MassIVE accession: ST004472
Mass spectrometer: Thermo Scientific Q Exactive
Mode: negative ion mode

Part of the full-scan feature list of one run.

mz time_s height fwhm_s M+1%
221.018 621 8.9e4 17 -
470.215 621 7.3e4 7 -
138.860 621 6.4e4 10 -
136.040 621 6.4e4 22 -
122.025 621 6.3e4 32 -
285.157 622 4.1e5 18 -
213.093 622 2.5e5 19 -
167.836 622 1.8e5 12 -
338.164 622 1.7e5 14 -
204.055 622 1.6e5 22 -
252.082 622 1.5e5 18 -
150.056 622 1.5e5 28 -
192.958 622 1.5e5 52 -
423.286 622 1.2e5 11 -
399.142 622 8.4e4 10 -
273.099 622 8.0e4 18 -
309.170 622 6.4e4 7 -
103.956 622 6.0e4 20 -
212.834 622 5.9e4 29 -
214.832 622 5.9e4 8 -
353.078 622 5.7e4 10 -
131.034 622 5.3e4 29 -
131.036 622 4.7e4 10 -
93.046 624 3.8e5 14 -
170.079 624 3.0e5 19 -
219.020 624 2.7e5 12 -
147.946 624 2.5e5 24 -
286.088 624 2.1e5 19 -
215.065 624 2.1e5 19 -
155.874 624 1.9e5 42 -
190.042 624 1.4e5 10 -
228.072 624 1.1e5 15 -
156.964 624 8.3e4 8 -
370.079 624 8.0e4 22 -
267.090 624 7.6e4 22 -
91.031 624 7.5e4 15 -
425.175 624 7.2e4 10 -
327.181 624 6.8e4 15 -
318.054 624 5.6e4 17 -
228.038 624 5.3e4 12 -
276.044 624 4.6e4 11 -
147.066 624 4.6e4 21 -
92.928 625 3.9e5 18 -
116.071 625 2.9e5 170 -
146.046 625 2.8e5 22 -
215.015 625 8.0e4 18 -
131.071 625 7.9e4 83 -
99.009 625 7.9e4 25 -
328.069 625 7.6e4 13 -
214.083 625 6.3e4 21 -
180.037 625 6.1e4 18 -
352.212 625 6.0e4 20 -
159.066 625 5.5e4 14 -
187.107 625 5.5e4 83 -
250.051 625 4.7e4 6 -
117.019 626 3.0e5 61 -
116.972 626 2.9e5 97 -
148.906 626 1.1e5 31 -
90.971 626 1.0e5 37 -
102.019 626 9.9e4 23 -
145.040 626 6.0e4 44 -
131.994 626 5.1e4 38 -
270.082 626 4.7e4 12 -
224.165 628 3.9e5 34 13
128.072 628 3.3e5 53 -
74.024 628 1.8e5 22 -
130.051 628 1.1e5 17 -
204.970 628 7.7e4 66 -
157.872 628 6.1e4 10 -
84.009 628 5.1e4 44 -
130.098 629 2.9e5 6 -
114.019 629 9.8e4 110 -
151.040 629 9.5e4 275 -
74.962 629 5.8e4 33 -
159.023 629 5.8e4 21 -
122.024 629 5.3e4 6 -
180.926 629 5.1e4 11 -
190.121 629 4.9e4 23 -
88.004 631 1.3e5 39 -
120.020 631 8.9e4 58 -
150.948 631 6.6e4 28 -
165.022 631 5.8e4 10 -
175.984 632 2.2e5 38 -
282.155 632 1.0e5 8 -
287.172 632 4.7e4 7 -
108.937 632 4.4e4 56 -
151.061 633 2.4e5 13 -
147.986 635 2.7e5 4 -
286.078 635 2.2e5 10 -
244.031 635 1.4e5 13 -
156.078 635 1.2e5 11 -
301.120 635 9.8e4 11 -
157.872 635 4.7e4 14 -
268.068 635 4.4e4 10 -
101.061 636 3.1e5 189 -
264.022 636 8.3e4 39 -
149.040 636 8.1e4 17 -
198.052 636 4.4e4 14 -
149.043 638 1.9e5 20 -
100.040 638 1.6e5 20 -
232.026 638 6.0e4 30 -
199.055 639 3.4e5 24 -
306.033 639 1.3e5 36 -
188.036 639 1.1e5 33 -
144.030 639 6.4e4 21 -
213.015 639 4.5e4 49 -
77.015 641 1.8e5 13 -
290.055 641 1.3e5 38 -
319.076 641 1.0e5 29 -
141.070 641 9.8e4 11 -
222.012 641 8.3e4 33 -
324.005 642 5.6e4 29 -
372.058 642 4.6e4 44 -
123.989 643 9.2e4 100 -
130.135 645 4.2e5 7 -
148.101 645 1.9e5 6 -
112.985 645 1.3e5 145 -
101.981 645 5.3e4 73 -
181.009 646 1.5e5 60 -
180.926 648 5.9e4 23 -
233.021 649 2.0e5 39 -
331.141 649 4.3e4 27 -
206.002 651 1.8e5 45 -
332.144 652 4.1e5 26 -
130.040 652 3.3e5 17 -
207.999 652 5.7e4 36 -
136.891 653 1.4e5 42 -
77.015 653 1.1e5 13 -
270.039 655 6.4e4 36 -
176.092 656 7.0e4 13 -
105.989 664 4.0e5 145 -
140.964 664 1.1e5 16 -
346.025 665 4.4e4 45 -
130.040 672 1.3e5 16 -
143.991 674 1.4e5 87 -
246.981 675 5.5e4 49 -
223.020 677 1.2e5 62 -
256.995 677 1.1e5 41 -
141.070 680 1.2e5 25 -
77.015 680 1.1e5 7 -
217.104 680 5.8e4 36 -
147.022 681 5.4e4 22 -
284.051 686 1.2e5 37 -
344.072 686 1.2e5 34 -
263.073 686 1.1e5 26 -
586.178 686 5.0e4 11 -
211.882 686 4.7e4 65 -
541.111 686 4.3e4 17 -
238.025 687 3.5e5 22 11
119.050 687 3.0e5 24 -
93.034 687 2.1e5 29 -
181.063 687 9.6e4 26 -
276.054 687 7.1e4 30 -
399.096 687 7.1e4 23 -
459.108 687 6.5e4 19 -
441.081 687 6.3e4 17 -
278.043 687 6.3e4 29 -
216.043 687 5.8e4 14 -
356.028 687 5.8e4 20 -
320.028 687 5.1e4 40 -
148.970 687 5.0e4 26 -
163.040 688 4.0e5 27 -
202.028 688 2.2e5 41 -
361.140 688 1.2e5 14 22
127.001 688 7.7e4 67 -
180.144 690 3.1e5 14 10
338.056 690 2.6e5 20 13
322.078 690 1.8e5 20 -
141.071 690 1.2e5 17 -
278.034 690 1.1e5 22 -
217.106 690 6.3e4 14 -
193.910 690 5.4e4 78 -
147.023 690 4.9e4 11 -
234.975 691 2.3e5 47 6
405.104 691 1.5e5 27 -
420.059 691 7.9e4 20 -
443.131 691 5.5e4 19 -
404.081 691 4.7e4 19 -
283.028 693 1.0e5 47 14
299.006 694 1.5e5 38 -
236.024 694 6.7e4 22 -
360.038 694 5.6e4 22 -
359.015 694 5.1e4 32 -
220.996 696 1.2e5 39 -
236.992 696 8.7e4 45 -
314.946 696 6.4e4 32 -
374.992 696 5.1e4 17 -
213.013 697 9.7e4 11 -
132.982 699 1.9e5 14 -
383.137 699 1.2e5 7 -
380.163 699 1.1e5 7 -
181.014 699 7.7e4 6 -
112.104 699 7.5e4 8 -
215.128 699 7.4e4 6 -
320.047 699 5.9e4 6 -
122.024 699 5.3e4 61 -
278.064 699 4.4e4 7 -
254.170 700 4.1e5 10 -
281.039 700 3.5e5 10 13
180.143 700 3.4e5 29 -
146.046 700 3.3e5 7 -
116.035 700 2.6e5 6 -
495.228 700 1.5e5 6 -
134.061 700 1.5e5 10 -
108.022 700 1.5e5 7 -
501.215 700 1.4e5 10 -
98.025 700 1.4e5 60 -
237.091 700 1.1e5 8 -
223.024 700 1.1e5 7 -
156.121 700 1.0e5 7 -
370.026 700 9.0e4 7 -
597.327 700 7.8e4 6 -
200.968 700 7.4e4 6 -
432.083 700 7.3e4 13 -
228.087 700 7.2e4 10 -
221.066 700 7.2e4 6 -
399.117 700 6.8e4 6 -
426.072 700 6.1e4 7 -
115.003 700 6.0e4 18 -
152.071 700 5.0e4 11 -
126.019 701 2.7e5 13 -
232.038 701 2.1e5 8 -
221.951 701 2.0e5 10 -
360.152 701 1.7e5 8 -
132.030 701 1.4e5 7 -
423.175 701 1.4e5 6 -
263.016 701 1.2e5 6 -
201.113 701 1.2e5 8 -
182.057 701 1.1e5 6 -
336.134 701 9.9e4 8 -
94.030 701 9.5e4 10 -
354.032 701 8.4e4 7 -
136.007 701 8.2e4 7 -
182.009 701 7.9e4 7 -
234.035 701 7.7e4 7 -
154.965 701 6.5e4 6 -
199.097 701 6.0e4 13 -
229.007 701 5.9e4 8 -
356.119 701 5.0e4 8 -
420.104 703 4.1e5 8 19
208.985 703 4.0e5 7 -
199.055 703 2.8e5 23 22
334.137 703 2.6e5 10 -
327.063 703 2.4e5 6 -
111.020 703 2.0e5 17 -
116.084 703 1.7e5 15 -
482.123 703 1.3e5 6 -
108.029 703 1.1e5 14 -
79.957 703 8.8e4 7 -
271.004 703 8.5e4 6 -
112.937 703 8.4e4 8 -
109.029 703 8.4e4 8 -
398.123 703 8.2e4 30 -
82.030 703 7.3e4 11 -
463.107 703 6.4e4 7 -
403.025 703 5.3e4 8 -
263.082 703 5.1e4 33 -
560.164 703 4.8e4 8 -
192.030 703 4.7e4 11 -
281.107 704 3.0e5 14 -
393.086 704 2.3e5 8 19
116.053 704 1.7e5 4 -
81.045 704 1.3e5 8 -
181.966 704 1.3e5 6 -
313.119 704 1.2e5 13 -
319.127 704 1.2e5 13 -
125.035 704 1.2e5 10 -
232.050 704 1.1e5 15 -
247.990 704 7.3e4 31 -
294.029 704 5.2e4 15 -
205.004 704 4.9e4 8 -
130.059 704 4.9e4 25 -
146.082 704 4.8e4 10 -
105.019 704 4.6e4 14 -
414.129 704 4.4e4 30 -
202.048 706 3.2e5 36 10
117.115 706 2.6e5 6 -
349.091 706 1.2e5 11 -
192.061 706 1.1e5 10 -
103.003 706 1.1e5 21 -
137.892 706 9.4e4 26 -
415.067 706 8.4e4 11 -
212.834 706 6.8e4 13 -
425.123 706 5.7e4 20 -
251.097 706 5.7e4 10 -
118.927 706 5.2e4 23 -
156.005 706 5.1e4 113 -
118.051 706 5.0e4 15 -
297.145 706 4.9e4 8 -
442.086 706 4.6e4 7 -
309.171 706 4.6e4 21 -
352.213 706 4.4e4 23 -
110.025 706 4.3e4 31 -
156.064 707 2.4e5 14 -
233.150 707 2.3e5 10 -
76.970 707 1.9e5 27 -
155.082 707 1.6e5 10 -
315.113 707 1.6e5 7 -
222.015 707 1.6e5 23 -
356.171 707 1.1e5 25 -
148.040 707 1.1e5 27 -
130.135 707 1.0e5 21 -
221.154 707 8.0e4 28 -
351.087 707 5.8e4 10 -
80.917 707 5.2e4 116 -
210.015 707 4.4e4 28 -
255.132 708 4.5e5 10 11
379.112 708 2.7e5 10 -
274.061 708 2.2e5 15 -
292.033 708 1.7e5 15 -
254.106 708 1.7e5 13 -
166.983 708 1.4e5 40 -
92.928 708 1.3e5 21 -
120.016 708 1.1e5 21 -
236.096 708 1.1e5 13 -
121.014 708 9.4e4 13 -
215.837 708 9.3e4 34 -
139.043 708 8.4e4 13 -
214.048 708 7.9e4 14 -
157.050 708 6.6e4 40 -
352.093 708 6.1e4 7 -
220.971 708 5.7e4 18 -
341.109 708 5.2e4 11 -
112.015 708 4.8e4 10 -
132.045 708 4.8e4 25 -
271.106 708 4.8e4 6 -
200.023 708 4.5e4 14 -
210.999 710 2.2e5 40 -
173.056 710 1.9e5 7 -
258.083 710 1.6e5 20 -
157.098 710 1.2e5 10 -
99.926 710 1.2e5 21 -
95.980 710 1.0e5 25 -
171.102 710 1.0e5 276 -
127.076 710 9.5e4 13 -
200.054 710 9.5e4 15 -
235.181 710 7.5e4 21 -
236.063 710 6.9e4 20 -
225.051 710 6.7e4 13 -
215.997 710 6.5e4 14 -
534.151 710 6.2e4 7 -
100.933 710 6.2e4 11 -
214.833 710 6.0e4 17 -
260.007 710 5.8e4 13 -
190.039 710 5.7e4 15 -
315.141 710 5.7e4 11 -
217.029 710 5.5e4 14 -
180.030 710 5.1e4 31 -
331.118 710 5.1e4 8 -
401.130 710 4.8e4 8 -
251.067 710 4.5e4 10 -
78.919 710 4.5e4 35 -
175.001 710 4.3e4 13 -
135.894 711 1.9e5 28 -
174.030 711 1.8e5 18 -
215.032 711 1.4e5 13 -
238.067 711 1.2e5 16 -
94.925 711 1.1e5 18 -
132.900 711 9.4e4 26 -
173.004 711 7.9e4 18 -
242.051 711 7.7e4 14 -
295.125 711 6.4e4 7 -
179.056 711 6.2e4 17 -
144.066 711 5.8e4 50 -
176.027 711 5.8e4 18 -
329.152 711 5.6e4 11 -
185.081 711 5.5e4 16 -
280.077 711 5.5e4 17 -
284.267 711 5.3e4 8 -
379.091 711 5.3e4 15 -
74.961 711 5.2e4 16 -
262.028 711 4.7e4 14 -
172.958 713 3.8e5 28 -
225.015 713 2.5e5 20 -
171.066 713 2.0e5 13 -
232.979 713 5.9e4 27 -
136.991 713 4.9e4 30 -
304.039 713 4.8e4 16 -
209.934 713 4.8e4 17 -
458.070 713 4.4e4 18 -
96.977 714 5.6e4 31 -
136.893 714 5.0e4 24 -
208.934 717 4.3e5 24 -
154.947 717 2.0e5 23 -
210.931 717 1.7e5 20 -
114.056 717 9.2e4 26 -
166.014 717 7.8e4 47 -
164.035 717 7.0e4 30 -
138.019 718 3.6e5 439 -
99.006 718 2.8e5 31 -
250.981 718 1.4e5 27 -
195.906 718 7.7e4 20 -
139.999 718 7.2e4 9 -
165.019 720 4.0e5 11 9
201.049 720 8.3e4 18 -
183.004 720 7.7e4 47 -
286.912 720 5.9e4 20 -
252.978 720 5.7e4 31 -
272.883 720 4.9e4 14 -
232.924 720 4.5e4 14 -
